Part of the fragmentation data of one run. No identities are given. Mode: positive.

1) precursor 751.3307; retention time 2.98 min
mz | Relative intensity
:-: | :-:
72.0294 | 13
183.0805 | 8
197.1006 | 8
199.0444 | 7
201.0964 | 56
202.0979 | 4
229.0952 | 21
230.0995 | 7
266.1302 | 24
284.1397 | 9
294.1277 | 9
296.1810 | 9
298.1230 | 11
299.0859 | 7
312.1400 | 100
313.1428 | 22
324.1795 | 29
325.1801 | 8
330.1521 | 56
331.1511 | 6
410.1211 | 7
411.2188 | 5
428.1361 | 30
429.1420 | 5
429.2267 | 35
430.2321 | 6
453.2239 | 4
522.2485 | 11
527.2091 | 12
528.2045 | 5
607.3427 | 7
608.3453 | 5
635.3447 | 8
653.3498 | 67
654.3532 | 18
655.3529 | 5

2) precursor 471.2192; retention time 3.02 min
mz | Relative intensity
:-: | :-:
70.0151 | 10
84.0311 | 6
86.0491 | 13
110.0311 | 7
112.0700 | 7
116.0294 | 58
117.0312 | 6
120.0412 | 100
121.0464 | 11
128.0682 | 8
132.0273 | 12
132.0630 | 6
143.0800 | 9
149.0269 | 5
155.0844 | 6
157.0303 | 5
173.0568 | 8
181.0668 | 49
182.0718 | 14
185.1362 | 5
194.0847 | 7
197.1010 | 17
209.0654 | 24
211.0844 | 9
213.0991 | 8
227.0458 | 6
227.0946 | 6
229.0969 | 8
243.1118 | 6
263.1201 | 26
279.1278 | 6
294.1158 | 5
319.1390 | 6
358.1879 | 6
370.1263 | 8
430.0944 | 7

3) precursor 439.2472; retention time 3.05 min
mz | Relative intensity
:-: | :-:
70.0130 | 16
72.0284 | 4
83.9974 | 8
84.0350 | 4
86.0497 | 39
98.0146 | 4
116.0301 | 100
117.0320 | 10
120.0381 | 7
126.0169 | 4
129.0660 | 4
134.9612 | 4
136.0402 | 7
174.0243 | 4
175.0859 | 4
183.0819 | 46
183.1203 | 37
184.0843 | 9
184.1251 | 11
193.0603 | 4
199.0443 | 3
211.1192 | 37
212.1211 | 3
213.0986 | 6
229.1311 | 18
230.1354 | 5
238.1047 | 3
239.0751 | 4
241.1355 | 4
247.0710 | 4
279.1173 | 3
297.1866 | 3
298.9373 | 3
325.2158 | 4
326.1961 | 8
391.1457 | 3

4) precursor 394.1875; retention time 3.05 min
mz | Relative intensity
:-: | :-:
86.0249 | 4
86.0495 | 12
103.0095 | 7
110.0299 | 7
116.9434 | 4
120.0407 | 100
121.0272 | 4
121.0442 | 11
130.0304 | 4
132.0609 | 5
134.0580 | 6
148.9882 | 15
149.9932 | 7
166.0549 | 13
183.0829 | 8
189.0737 | 9
192.0156 | 4
193.9248 | 4
201.1008 | 25
210.0680 | 4
213.0624 | 4
225.0414 | 4
235.0847 | 37
237.0738 | 5
245.0692 | 4
251.0784 | 4
252.9524 | 4
265.0213 | 4
292.9670 | 9
331.2066 | 4
351.0960 | 5
370.1885 | 4

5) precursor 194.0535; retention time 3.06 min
mz | Relative intensity
:-: | :-:
70.9056 | 6
72.8858 | 4
90.9013 | 6
94.0198 | 11
103.0104 | 6
104.0051 | 11
105.0067 | 4
106.0212 | 6
111.9402 | 6
117.0192 | 4
118.0229 | 7
120.0053 | 12
120.0412 | 19
130.0266 | 100
131.0364 | 8
132.0062 | 14
132.9213 | 26
133.0148 | 6
135.0557 | 7
138.0267 | 6
142.9189 | 4
146.0251 | 39
147.0257 | 5
148.0399 | 58
148.9386 | 4
150.9345 | 28
154.0387 | 6

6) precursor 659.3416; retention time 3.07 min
mz | Relative intensity
:-: | :-:
70.0133 | 7
120.0403 | 11
141.0661 | 23
142.0705 | 2
169.0660 | 36
170.0713 | 2
183.0829 | 3
199.0808 | 19
200.0844 | 1
217.1083 | 8
227.0793 | 39
228.0808 | 6
229.0957 | 11
245.1076 | 11
247.1064 | 7
257.1314 | 2
259.0931 | 2
298.1382 | 6
299.1427 | 1
316.1506 | 11
317.1555 | 2
326.1570 | 6
342.1690 | 2
344.1687 | 100
345.1716 | 18
346.1733 | 5
374.1587 | 4
375.1625 | 1
413.2053 | 3
491.2461 | 13
492.2453 | 4
542.2559 | 3
588.3038 | 5
589.3020 | 2
657.3699 | 2
659.3405 | 28

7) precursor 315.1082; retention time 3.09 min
mz | Relative intensity
:-: | :-:
83.9993 | 3
86.0497 | 5
98.9314 | 5
104.9904 | 49
105.9930 | 6
110.0291 | 3
111.0370 | 3
116.9441 | 3
129.0624 | 7
130.0279 | 4
134.9597 | 5
146.0275 | 3
149.0252 | 100
150.0301 | 11
156.0422 | 7
158.9738 | 3
167.0515 | 3
176.9579 | 5
178.0558 | 3
194.9718 | 9
214.9979 | 3
229.0282 | 3
250.0076 | 3
257.0561 | 3
274.9616 | 3

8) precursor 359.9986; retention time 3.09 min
mz | Relative intensity
:-: | :-:
70.0124 | 6
86.0499 | 15
98.9279 | 5
104.9902 | 47
110.0274 | 5
120.0391 | 8
130.0271 | 5
134.9582 | 6
163.0440 | 100
170.0248 | 7
187.0819 | 6
201.0966 | 10
207.0894 | 5
212.0672 | 6
256.9431 | 8
257.0204 | 5
272.1158 | 5
274.9568 | 11
276.0557 | 7
279.0772 | 6
292.9674 | 31
298.1579 | 5

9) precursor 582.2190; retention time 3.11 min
mz | Relative intensity
:-: | :-:
86.0471 | 4
120.0412 | 18
121.0452 | 4
127.0105 | 6
145.0262 | 3
156.0433 | 3
166.0547 | 39
167.0598 | 3
173.0255 | 4
175.0554 | 19
189.0568 | 3
197.1082 | 3
200.0391 | 3
203.0544 | 24
235.0843 | 27
236.0877 | 4
245.0702 | 100
246.0742 | 10
247.0798 | 4
263.0862 | 5
274.1011 | 3
281.0950 | 30
282.0999 | 7
283.1039 | 3
292.1134 | 4
302.0999 | 26
303.1013 | 9
337.0916 | 5
338.1281 | 4
339.1219 | 3
343.0066 | 3
371.1244 | 4
389.1384 | 3
417.1341 | 9
503.1727 | 3
558.0263 | 4

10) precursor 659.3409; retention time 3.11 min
mz | Relative intensity
:-: | :-:
86.0496 | 7
118.0436 | 4
120.0414 | 14
121.0412 | 5
132.0639 | 5
141.0659 | 24
169.0657 | 36
170.0254 | 4
199.0786 | 15
217.0568 | 7
217.1084 | 8
227.0791 | 29
229.0968 | 10
245.0577 | 4
245.1038 | 4
247.1089 | 7
261.1071 | 4
298.1723 | 4
316.1483 | 13
317.1693 | 4
344.1690 | 100
345.1732 | 12
378.1932 | 5
392.1660 | 4
400.1724 | 6
401.1746 | 4
412.1714 | 7
413.2077 | 5
476.1344 | 5
491.2460 | 11
542.2567 | 5
543.2357 | 5
588.2949 | 7
615.3685 | 4
656.2806 | 6
659.3420 | 27

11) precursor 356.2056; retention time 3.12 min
mz | Relative intensity
:-: | :-:
69.0215 | 1
83.9958 | 22
86.0489 | 78
87.0526 | 7
104.9888 | 5
110.0324 | 1
113.0291 | 2
129.0274 | 41
130.0305 | 3
132.0647 | 32
133.0678 | 2
152.0719 | 2
163.0451 | 3
166.0346 | 1
169.1031 | 6
170.1051 | 2
173.0656 | 1
197.1013 | 100
198.1036 | 6
215.1163 | 1
225.1034 | 3
235.0896 | 1
252.9542 | 2
274.9567 | 2
292.9668 | 5

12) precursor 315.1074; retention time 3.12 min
mz | Relative intensity
:-: | :-:
70.0141 | 2
84.0319 | 4
86.0488 | 2
98.9310 | 12
104.9904 | 25
105.9930 | 4
110.0294 | 9
116.9458 | 4
120.0415 | 4
130.0568 | 2
134.9582 | 3
141.0485 | 2
149.0251 | 100
150.0269 | 12
152.9760 | 2
156.0428 | 6
162.0735 | 2
165.0341 | 3
176.9583 | 2
184.9796 | 3
194.9750 | 7
203.0911 | 2
207.0274 | 3
212.9859 | 3
213.1026 | 2
235.0995 | 4
274.9573 | 3
292.9663 | 5
296.1627 | 3

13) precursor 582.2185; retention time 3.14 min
mz | Relative intensity
:-: | :-:
70.0133 | 2
86.0480 | 4
103.0124 | 2
120.0405 | 40
121.0462 | 2
127.0128 | 3
146.0620 | 3
166.0548 | 34
167.0590 | 4
173.0234 | 8
175.0575 | 7
189.0758 | 5
197.1009 | 2
203.0551 | 19
204.0625 | 3
218.0558 | 4
219.0557 | 3
235.0843 | 25
236.0873 | 3
245.0706 | 100
246.0753 | 14
274.0963 | 5
281.0944 | 49
282.0966 | 7
284.0872 | 3
302.0969 | 22
303.1010 | 3
337.0889 | 5
338.1208 | 12
345.1420 | 3
371.1232 | 8
399.1238 | 2
417.1294 | 8
418.1342 | 4
558.0159 | 4
564.2065 | 4

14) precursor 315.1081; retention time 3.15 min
mz | Relative intensity
:-: | :-:
86.0477 | 3
98.9290 | 6
104.9911 | 47
105.9970 | 5
109.0201 | 3
110.0303 | 11
116.9468 | 7
120.0420 | 6
124.9544 | 3
130.0288 | 5
134.9644 | 4
135.0411 | 3
142.9635 | 5
149.0249 | 100
149.9445 | 4
150.0280 | 9
156.0432 | 6
160.9752 | 7
161.9842 | 4
178.9939 | 9
189.0424 | 3
194.9718 | 8
201.0530 | 3
212.9853 | 4
215.0000 | 4
217.0875 | 3
235.0923 | 4
241.0204 | 3
249.0690 | 4
266.0514 | 3
292.9760 | 3

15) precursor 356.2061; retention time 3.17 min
mz | Relative intensity
:-: | :-:
83.9968 | 28
84.0335 | 12
86.0491 | 100
87.0526 | 11
104.9911 | 18
109.0172 | 7
129.0277 | 40
132.0635 | 21
134.9628 | 6
141.0256 | 8
159.9890 | 8
163.0419 | 15
169.0632 | 7
169.1055 | 15
197.1013 | 82
207.0585 | 5
225.0998 | 9
239.0029 | 6
292.9647 | 16

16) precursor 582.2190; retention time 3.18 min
mz | Relative intensity
:-: | :-:
120.0406 | 47
127.0097 | 5
130.0259 | 5
146.0651 | 5
155.0490 | 8
156.0415 | 5
166.0531 | 34
167.0576 | 10
171.0457 | 5
173.0232 | 5
175.0552 | 18
189.0566 | 9
199.0816 | 6
203.0538 | 21
218.0518 | 7
221.0684 | 5
235.0863 | 38
236.0922 | 6
245.0694 | 100
246.0700 | 9
256.0840 | 6
265.1230 | 5
274.1041 | 5
281.0937 | 63
282.0953 | 6
284.0788 | 5
301.1129 | 5
302.0994 | 32
303.1113 | 5
337.0859 | 10
371.1245 | 7
389.1474 | 5
413.2271 | 5
417.1323 | 5
564.1995 | 7

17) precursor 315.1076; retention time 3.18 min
mz | Relative intensity
:-: | :-:
86.0488 | 4
98.9300 | 9
101.9095 | 2
104.9911 | 38
110.0287 | 10
116.9464 | 6
120.0395 | 3
123.0417 | 2
129.0649 | 5
137.0579 | 2
149.0245 | 100
150.0288 | 6
152.9734 | 3
155.0384 | 2
156.0430 | 3
160.9784 | 3
176.9598 | 4
178.9904 | 3
194.9716 | 4
196.9610 | 3
212.9871 | 5
214.9979 | 3
267.0835 | 3

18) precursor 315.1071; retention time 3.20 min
mz | Relative intensity
:-: | :-:
84.0307 | 2
98.9303 | 4
101.9058 | 3
104.9903 | 39
105.9948 | 4
110.0291 | 15
116.9444 | 11
129.0640 | 3
134.9608 | 4
145.0271 | 2
149.0254 | 100
150.0262 | 10
152.9729 | 3
156.0433 | 4
176.9600 | 6
192.9255 | 3
194.9714 | 6
212.9845 | 7
215.0383 | 3
221.0718 | 4
249.0652 | 5
252.9556 | 3
267.0789 | 3
269.0859 | 3
274.9513 | 3
277.0682 | 3
292.9658 | 3

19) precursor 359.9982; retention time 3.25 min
mz | Relative intensity
:-: | :-:
70.0140 | 9
86.0488 | 5
104.9914 | 26
105.9991 | 5
159.0800 | 7
163.0438 | 100
164.0450 | 10
179.0761 | 6
261.0718 | 7
274.9542 | 6
275.9659 | 6
276.0906 | 20
292.9688 | 29
298.1431 | 5

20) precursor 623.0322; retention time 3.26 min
mz | Relative intensity
:-: | :-:
289.9255 | 5
291.9209 | 4
331.9388 | 7
351.9485 | 9
393.9597 | 16
413.9686 | 11
415.9634 | 11
455.9795 | 15
457.9748 | 5
475.9869 | 16
477.9851 | 33
540.0025 | 81
541.0054 | 9
558.0130 | 31
623.0315 | 100

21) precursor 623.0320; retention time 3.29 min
mz | Relative intensity
:-: | :-:
289.9249 | 6
291.9198 | 4
331.9413 | 7
351.9473 | 6
353.9440 | 4
393.9594 | 15
413.9674 | 11
415.9646 | 11
455.9807 | 14
457.9788 | 5
475.9879 | 17
477.9835 | 32
478.9762 | 4
540.0031 | 78
541.0049 | 9
558.0139 | 30
623.0323 | 100

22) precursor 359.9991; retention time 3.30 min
mz | Relative intensity
:-: | :-:
84.0336 | 5
104.9895 | 45
129.0636 | 5
148.9876 | 5
163.0436 | 100
164.0469 | 13
165.0551 | 5
256.9474 | 7
292.9680 | 30
294.9608 | 6

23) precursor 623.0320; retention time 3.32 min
mz | Relative intensity
:-: | :-:
289.9248 | 5
331.9385 | 7
351.9471 | 8
353.9402 | 4
391.9633 | 4
393.9615 | 20
395.9572 | 4
413.9673 | 13
415.9634 | 11
455.9792 | 13
457.9782 | 5
475.9870 | 19
477.9826 | 35
540.0029 | 80
541.0050 | 10
558.0125 | 31
623.0320 | 100

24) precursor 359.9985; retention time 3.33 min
mz | Relative intensity
:-: | :-:
97.0193 | 5
104.9898 | 30
110.0278 | 11
120.0399 | 5
129.0646 | 5
159.0419 | 6
163.0444 | 100
164.0468 | 7
200.1014 | 6
211.1219 | 5
222.9437 | 7
250.9552 | 5
256.9457 | 5
274.9534 | 14
277.0671 | 8
292.9672 | 24

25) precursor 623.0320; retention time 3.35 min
mz | Relative intensity
:-: | :-:
289.9246 | 4
331.9393 | 8
351.9478 | 7
353.9444 | 5
393.9607 | 15
413.9674 | 13
415.9641 | 11
455.9798 | 15
457.9786 | 4
475.9901 | 15
477.9840 | 31
540.0029 | 83
541.0026 | 9
558.0144 | 29
559.0161 | 4
623.0319 | 100

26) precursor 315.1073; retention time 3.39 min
mz | Relative intensity
:-: | :-:
70.0135 | 3
95.0032 | 3
98.9311 | 17
104.9900 | 34
105.9948 | 3
109.0230 | 4
110.0305 | 8
116.9448 | 13
129.0634 | 3
137.0601 | 3
144.0045 | 3
149.0251 | 100
150.0291 | 13
156.0439 | 5
157.9779 | 2
189.0064 | 2
194.9725 | 7
292.9671 | 9

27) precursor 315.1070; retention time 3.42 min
mz | Relative intensity
:-: | :-:
84.0329 | 2
98.9316 | 13
104.9908 | 35
105.9925 | 3
110.0302 | 4
116.9440 | 4
135.0767 | 3
149.0252 | 100
150.0272 | 7
156.0427 | 3
162.0733 | 3
174.0246 | 2
176.9595 | 5
194.9765 | 4
209.0437 | 2
213.0397 | 3
219.0244 | 3
274.9610 | 3
292.9648 | 6

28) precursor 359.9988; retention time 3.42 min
mz | Relative intensity
:-: | :-:
86.0502 | 6
98.9996 | 5
102.0144 | 5
104.9908 | 33
109.0603 | 5
110.0307 | 5
148.0255 | 4
163.0430 | 100
184.1054 | 8
200.9357 | 5
225.0219 | 6
252.9468 | 5
274.9571 | 11
277.1169 | 4
292.9710 | 16
293.9742 | 5
294.9499 | 5
310.9926 | 5

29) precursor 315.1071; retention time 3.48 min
mz | Relative intensity
:-: | :-:
84.0320 | 3
97.0193 | 5
98.9301 | 7
104.9902 | 46
105.9906 | 5
110.0276 | 8
116.9453 | 7
129.0657 | 3
134.9587 | 11
149.0253 | 100
150.0292 | 14
152.9715 | 3
156.0415 | 3
157.0739 | 3
176.9562 | 4
194.9736 | 4
212.9809 | 6
256.9377 | 3
274.9585 | 4

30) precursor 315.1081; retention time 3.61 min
mz | Relative intensity
:-: | :-:
84.0384 | 3
98.9301 | 9
104.9906 | 45
105.9916 | 4
110.0289 | 7
116.0281 | 9
134.9632 | 3
137.0609 | 3
140.0330 | 4
144.0308 | 84
145.0347 | 5
149.0259 | 100
150.0270 | 9
158.0489 | 23
162.0745 | 3
176.9566 | 5
186.0482 | 5
194.9709 | 9
204.0619 | 14
212.9852 | 4
235.0946 | 5
274.9584 | 5
292.9649 | 4

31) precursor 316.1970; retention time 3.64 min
mz | Relative intensity
:-: | :-:
86.0466 | 2
98.9310 | 4
104.9904 | 22
105.9932 | 3
116.0300 | 24
116.9456 | 4
122.0185 | 2
144.0300 | 100
145.0316 | 12
149.0249 | 67
150.0278 | 11
158.0493 | 18
159.0514 | 3
176.9603 | 4
194.9760 | 6
204.0597 | 23
212.9832 | 3
228.1511 | 4
270.1867 | 4
271.1913 | 4
292.9690 | 4

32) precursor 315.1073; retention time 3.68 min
mz | Relative intensity
:-: | :-:
72.0293 | 4
98.9296 | 10
104.9905 | 42
105.9954 | 5
110.0290 | 11
116.0310 | 7
116.9450 | 8
130.0476 | 4
134.9594 | 6
144.0291 | 66
145.0353 | 6
149.0241 | 100
150.0288 | 17
152.9728 | 4
158.0493 | 14
176.9601 | 8
194.9715 | 4
204.0605 | 10
212.9814 | 4
270.1903 | 4
292.9690 | 11

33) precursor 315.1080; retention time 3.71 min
mz | Relative intensity
:-: | :-:
98.9315 | 7
104.9908 | 49
110.0288 | 5
116.9452 | 5
134.9557 | 4
144.0301 | 6
149.0258 | 100
150.0268 | 18
152.9749 | 7
174.9974 | 4
194.9711 | 8
212.9831 | 7
232.9435 | 4
292.9705 | 9

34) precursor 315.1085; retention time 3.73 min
mz | Relative intensity
:-: | :-:
98.9309 | 8
104.9910 | 50
107.0010 | 3
110.0316 | 7
116.9455 | 12
129.0624 | 3
137.0584 | 4
149.0249 | 100
150.0267 | 6
151.0773 | 3
176.9602 | 6
194.9722 | 6
233.0412 | 3
274.9484 | 4
292.9702 | 6

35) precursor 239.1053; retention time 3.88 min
mz | Relative intensity
:-: | :-:
98.9308 | 100
99.9333 | 6
101.9089 | 4
104.9906 | 10
116.9454 | 56
117.9458 | 4
134.9597 | 38
139.9709 | 5
152.9735 | 28
157.9815 | 4
158.9633 | 5
163.0443 | 3
176.9566 | 3
194.9761 | 6

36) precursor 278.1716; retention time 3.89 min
mz | Relative intensity
:-: | :-:
91.0079 | 33
92.0126 | 5
98.9310 | 11
103.0100 | 6
105.0268 | 45
106.0306 | 5
115.0134 | 13
116.9461 | 6
117.0293 | 62
118.0325 | 4
129.0317 | 21
134.9584 | 5
141.0340 | 10
142.0399 | 4
153.0363 | 5
155.0520 | 43
156.0554 | 7
178.0483 | 30
179.0545 | 42
180.0593 | 7
190.0480 | 4
191.0574 | 90
192.0625 | 21
193.0736 | 17
194.9731 | 5
203.0595 | 23
204.0656 | 34
205.0752 | 61
206.0799 | 10
207.0938 | 7
217.0763 | 7
218.0845 | 79
219.0888 | 13
233.1091 | 100
234.1139 | 17
278.1713 | 56

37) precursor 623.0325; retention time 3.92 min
mz | Relative intensity
:-: | :-:
289.9259 | 6
331.9403 | 8
351.9459 | 5
393.9606 | 16
413.9680 | 13
415.9646 | 10
455.9820 | 15
457.9727 | 4
475.9883 | 16
477.9828 | 30
540.0021 | 77
541.0048 | 10
558.0145 | 26
623.0326 | 100

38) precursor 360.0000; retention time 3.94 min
mz | Relative intensity
:-: | :-:
104.9491 | 4
104.9906 | 39
109.0574 | 4
110.0313 | 4
123.0422 | 5
163.0436 | 100
164.0471 | 10
231.1031 | 5
274.9700 | 4
292.9660 | 18

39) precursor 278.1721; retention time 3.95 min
mz | Relative intensity
:-: | :-:
84.0326 | 6
91.0080 | 40
92.0114 | 4
103.0108 | 6
105.0266 | 55
106.0306 | 4
115.0131 | 10
117.0291 | 68
118.0332 | 6
129.0312 | 25
130.0358 | 3
141.0335 | 9
153.0350 | 4
155.0521 | 43
156.0565 | 4
178.0483 | 25
179.0556 | 37
180.0587 | 4
190.0502 | 5
191.0574 | 100
192.0634 | 25
193.0722 | 16
203.0589 | 30
204.0667 | 30
205.0750 | 54
206.0797 | 7
207.0906 | 6
216.0686 | 3
217.0767 | 9
218.0840 | 72
219.0887 | 12
231.0934 | 5
232.0991 | 2
233.1098 | 79
234.1128 | 14
278.1724 | 32

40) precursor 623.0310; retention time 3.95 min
mz | Relative intensity
:-: | :-:
289.9250 | 4
291.9180 | 4
331.9415 | 7
351.9488 | 6
393.9614 | 16
413.9686 | 8
415.9639 | 10
455.9809 | 12
457.9768 | 4
475.9907 | 16
477.9829 | 26
540.0029 | 75
541.0038 | 11
558.0140 | 21
559.0200 | 4
623.0321 | 100

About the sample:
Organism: Photobacterium galatheae
Acquired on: impact HD
Sample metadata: setting: growth temperature 28 C; extract: water; medium: DSMZ medium 1; strain: DSM 100496
Dataset: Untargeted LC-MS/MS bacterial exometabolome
